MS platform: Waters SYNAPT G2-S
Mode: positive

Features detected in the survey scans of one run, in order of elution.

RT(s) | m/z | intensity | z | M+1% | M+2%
321 | 136.105 | 1.5e2 | - | - | -
321 | 114.959 | 1.3e2 | - | - | -
321 | 309.938 | 1.7e2 | - | - | -
321 | 89.933 | 1.6e2 | - | - | -
321 | 167.912 | 1.1e2 | - | - | -
321 | 192.946 | 2.1e2 | - | - | -
321 | 209.978 | 1.6e2 | - | - | -
321 | 114.963 | 1.6e2 | - | - | -
321 | 218.921 | 7.8e1 | - | - | -
322 | 192.934 | 2.2e2 | - | - | -
322 | 101.933 | 9.0e1 | - | - | -
323 | 268.908 | 2.8e2 | - | - | -
323 | 130.002 | 2.6e2 | - | - | -
323 | 130.057 | 2.5e2 | - | - | -
323 | 233.076 | 1.7e2 | - | - | -
323 | 284.235 | 1.4e2 | - | - | -
323 | 98.963 | 1.1e2 | - | - | -
323 | 191.936 | 3.3e2 | - | - | -
323 | 154.975 | 2.8e2 | - | - | -
323 | 312.330 | 2.4e2 | - | - | -
323 | 177.122 | 1.8e2 | - | - | -
323 | 195.117 | 1.6e2 | - | - | -
323 | 189.015 | 1.5e2 | - | - | -
323 | 222.954 | 1.5e2 | - | - | -
323 | 317.050 | 1.4e2 | - | - | -
323 | 140.060 | 1.1e2 | - | - | -
324 | 139.957 | 1.9e2 | - | - | -
324 | 214.916 | 2.2e2 | - | - | -
324 | 92.961 | 1.4e2 | - | - | -
324 | 195.998 | 1.3e2 | - | - | -
325 | 182.956 | 2.9e2 | - | - | -
325 | 181.928 | 2.6e2 | - | - | -
325 | 151.916 | 2.6e2 | - | - | -
325 | 200.139 | 2.4e2 | - | - | -
325 | 161.091 | 1.8e2 | - | - | -
325 | 173.044 | 2.8e2 | - | - | -
325 | 100.950 | 2.7e2 | - | - | -
325 | 140.961 | 1.9e2 | - | - | -
325 | 156.957 | 1.2e2 | - | - | -
325 | 140.989 | 9.4e1 | - | - | -
325 | 275.109 | 6.0e1 | - | - | -
326 | 277.103 | 2.7e2 | - | - | -
326 | 134.936 | 2.4e2 | - | - | -
326 | 166.954 | 1.6e2 | - | - | -
326 | 229.136 | 1.4e2 | - | - | -
326 | 312.325 | 1.4e2 | - | - | -
326 | 194.112 | 3.0e2 | - | - | -
326 | 181.104 | 1.8e2 | - | - | -
326 | 133.079 | 1.8e2 | - | - | -
326 | 201.882 | 1.5e2 | - | - | -
326 | 124.949 | 1.2e2 | - | - | -
326 | 131.075 | 9.7e1 | - | - | -
327 | 200.141 | 3.4e2 | - | - | -
327 | 236.935 | 1.6e2 | - | - | -
327 | 158.090 | 7.8e1 | - | - | -
327 | 111.084 | 2.2e2 | - | - | -
327 | 190.926 | 1.6e2 | - | - | -
327 | 170.092 | 1.5e2 | - | - | -
327 | 140.061 | 1.5e2 | - | - | -
327 | 171.143 | 3.6e2 | - | - | -
327 | 413.271 | 2.7e2 | - | - | -
327 | 197.124 | 1.9e2 | - | - | -
327 | 126.981 | 1.1e2 | - | - | -
327 | 383.263 | 1.0e2 | - | - | -
329 | 192.938 | 1.9e2 | - | - | -
329 | 317.050 | 1.3e2 | - | - | -
330 | 184.881 | 1.6e2 | - | - | -
330 | 321.155 | 1.2e2 | - | - | -
330 | 209.977 | 1.2e2 | - | - | -
330 | 279.864 | 8.8e1 | - | - | -
330 | 114.964 | 2.2e2 | - | - | -
330 | 177.943 | 1.3e2 | - | - | -
330 | 241.880 | 1.2e2 | - | - | -
330 | 223.905 | 8.5e1 | - | - | -
330 | 90.969 | 7.5e1 | - | - | -
330 | 178.117 | 5.9e1 | - | - | -
331 | 102.006 | 4.1e2 | - | - | -
331 | 429.247 | 1.6e2 | - | - | -
331 | 140.956 | 1.2e2 | - | - | -
331 | 140.087 | 7.7e1 | - | - | -
331 | 172.128 | 2.6e2 | - | - | -
331 | 161.006 | 2.5e2 | - | - | -
331 | 92.959 | 1.3e2 | - | - | -
331 | 281.099 | 1.2e2 | - | - | -
331 | 110.002 | 8.8e1 | - | - | -
332 | 192.933 | 1.5e2 | - | - | -
332 | 130.056 | 1.1e2 | - | - | -
332 | 192.154 | 4.0e2 | - | - | -
332 | 138.964 | 2.7e2 | - | - | -
332 | 112.949 | 2.4e2 | - | - | -
332 | 275.111 | 1.7e2 | - | - | -
332 | 192.143 | 1.5e2 | - | - | -
332 | 116.971 | 1.3e2 | - | - | -
332 | 89.933 | 1.3e2 | - | - | -
332 | 117.928 | 1.0e2 | - | - | -
332 | 93.966 | 8.6e1 | - | - | -
333 | 137.958 | 4.5e2 | - | - | -
333 | 139.982 | 3.9e2 | - | - | -
333 | 301.077 | 3.8e2 | - | - | -
334 | 149.017 | 1.8e2 | - | - | -
